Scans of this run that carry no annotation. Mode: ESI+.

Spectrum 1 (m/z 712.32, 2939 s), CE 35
694.26   192, 614.22   225, 597.20   325, 582.19   91, 581.17   350, 580.23   999, 579.30   74, 449.15   117, 448.18   587, 430.18   222,
412.17   90, 412.02   79, 350.00   94, 305.06   351

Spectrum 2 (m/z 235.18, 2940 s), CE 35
86.96   39, 85.95   999

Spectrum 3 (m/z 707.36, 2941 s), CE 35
690.12   64, 689.88   55, 689.47   52, 557.82   540, 539.92   316, 539.41   47, 522.11   145, 425.92   997, 408.05   499, 390.18   237,
328.01   999, 314.03   145, 310.09   83, 275.03   44

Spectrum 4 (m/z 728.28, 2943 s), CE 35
711.15   236, 710.15   726, 614.16   253, 613.18   999, 612.21   217, 596.13   65, 480.11   75, 464.14   35, 402.13   36

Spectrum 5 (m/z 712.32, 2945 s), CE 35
694.19   147, 615.10   56, 614.13   176, 598.25   83, 597.24   372, 581.19   386, 580.22   999, 579.28   54, 449.17   140, 448.15   530,
431.13   67, 430.13   216, 350.08   137, 305.04   427

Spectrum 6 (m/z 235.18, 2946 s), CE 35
86.96   59, 85.96   999

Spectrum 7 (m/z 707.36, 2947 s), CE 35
689.91   57, 689.61   56, 557.80   399, 539.93   373, 521.94   105, 425.93   999, 408.04   503, 390.21   205, 390.01   204, 368.00   57,
328.05   920, 314.07   106, 310.22   61, 309.93   58

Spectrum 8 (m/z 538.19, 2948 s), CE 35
520.82   340, 504.02   79, 503.80   79, 502.87   402, 485.93   209, 484.88   999, 466.96   201, 382.19   71, 381.07   263, 340.00   75,
339.04   349, 315.02   274, 297.84   65, 297.02   474

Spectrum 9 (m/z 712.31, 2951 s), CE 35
694.19   185, 614.35   190, 614.08   212, 598.17   120, 597.22   256, 596.22   103, 581.18   291, 580.18   999, 579.23   126, 449.29   125,
448.17   683, 430.18   286, 350.10   119, 305.00   343

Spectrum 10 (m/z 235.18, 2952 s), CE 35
86.96   56, 85.96   999

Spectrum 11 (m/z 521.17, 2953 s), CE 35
502.98   346, 502.67   307, 484.92   999, 466.87   172, 441.09   39, 399.06   37, 381.01   299, 363.09   68, 339.02   373, 314.99   187,
296.99   387, 272.08   91, 271.87   83, 200.91   38

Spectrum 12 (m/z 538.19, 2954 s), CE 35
521.79   77, 520.77   321, 503.99   96, 502.83   408, 485.93   270, 484.96   999, 466.93   118, 382.05   78, 381.08   239, 340.04   69,
339.01   464, 315.03   284, 297.92   77, 297.00   513

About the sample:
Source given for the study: Lotus japonicus
Mass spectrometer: LTQ-FT (Thermo Fisher Scientific)
Run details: tissue: leaf; ecotype: MG-20; organism: Lotus japonicus
Dataset: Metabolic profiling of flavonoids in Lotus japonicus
